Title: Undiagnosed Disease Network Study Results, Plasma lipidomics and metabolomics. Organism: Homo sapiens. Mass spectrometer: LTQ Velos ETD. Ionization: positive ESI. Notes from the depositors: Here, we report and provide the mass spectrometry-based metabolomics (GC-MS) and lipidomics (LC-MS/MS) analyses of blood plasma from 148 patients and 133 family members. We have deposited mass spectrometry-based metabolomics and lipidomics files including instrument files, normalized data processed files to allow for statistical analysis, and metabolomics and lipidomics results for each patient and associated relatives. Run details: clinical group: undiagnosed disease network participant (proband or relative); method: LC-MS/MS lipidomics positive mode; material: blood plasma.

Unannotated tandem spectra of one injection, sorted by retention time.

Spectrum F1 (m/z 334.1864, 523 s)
97.1270 27
99.0627 11
101.0938 32
109.1429 18
115.0449 24
123.1560 12
139.1535 11
149.0292 17
157.1128 25
167.1555 27
169.1307 20
171.1899 28
215.2453 13
271.1245 10
276.2216 12
288.1782 10
299.2143 19
317.1984 100

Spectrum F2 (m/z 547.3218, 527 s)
146.9822 100
147.9853 4
341.3059 38
342.3094 29
487.2805 47
488.2842 41

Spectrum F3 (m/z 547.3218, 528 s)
487.3466 100
488.3188 51
529.4947 6
530.4004 3

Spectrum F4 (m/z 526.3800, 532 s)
184.0608 60
185.0874 28
186.0727 18
506.5474 4
507.4496 5
508.4312 100
509.4131 30
526.3755 18

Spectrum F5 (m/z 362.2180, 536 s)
95.1320 6
97.0624 17
99.1116 19
101.0596 12
111.0409 12
113.0764 19
115.0909 9
123.0742 9
157.1367 20
181.2240 9
215.0580 8
285.1254 4
295.1982 6
302.2745 7
303.1910 5
327.2598 8
344.2143 32
345.2426 100

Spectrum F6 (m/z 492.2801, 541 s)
111.1074 8
113.1086 10
123.1301 11
157.0816 9
248.0676 9
287.0926 7
319.2511 6
362.2337 28
404.3695 9
415.2555 9
432.3680 25
434.3709 9
439.2375 6
447.4857 12
457.3833 19
474.5148 100
475.3977 43
483.6887 13

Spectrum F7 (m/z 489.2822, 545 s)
313.2567 6
329.2834 5
359.2179 11
375.2541 5
377.1894 7
401.2151 15
412.3257 5
415.2129 5
429.1678 17
431.3477 18
433.2471 6
443.3397 9
445.3543 8
453.3180 15
454.2586 10
471.3358 100
472.3090 65
480.8548 54

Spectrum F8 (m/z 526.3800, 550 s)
184.0565 31
185.0850 10
186.0785 4
506.5354 5
507.4525 74
508.4348 100

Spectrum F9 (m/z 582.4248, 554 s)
97.0646 8
99.0440 7
104.1071 14
141.1473 7
243.7532 6
243.7766 5
283.2637 100
367.2809 6
448.2244 6
526.2662 10

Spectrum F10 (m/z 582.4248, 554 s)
283.1918 13
284.0535 4
351.1735 3
367.1753 4
452.4373 5
522.2542 4
523.2109 4
524.3970 100
525.3401 4
526.2628 8
546.4177 5
547.4179 8
552.2570 3
564.3370 27
565.3875 79
582.4220 48

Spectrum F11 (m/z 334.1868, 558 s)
97.1216 24
101.0436 28
109.0904 12
113.1187 23
115.1428 22
123.1227 17
141.1499 11
149.0791 17
157.1419 13
167.1401 13
169.1639 21
171.0232 17
215.1659 12
257.0146 11
298.0547 13
299.2344 17
316.1314 67
317.1524 100

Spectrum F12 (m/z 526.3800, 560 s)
184.0939 17
185.0686 7
186.0767 4
506.5177 5
507.4387 23
508.4264 100
509.4267 9
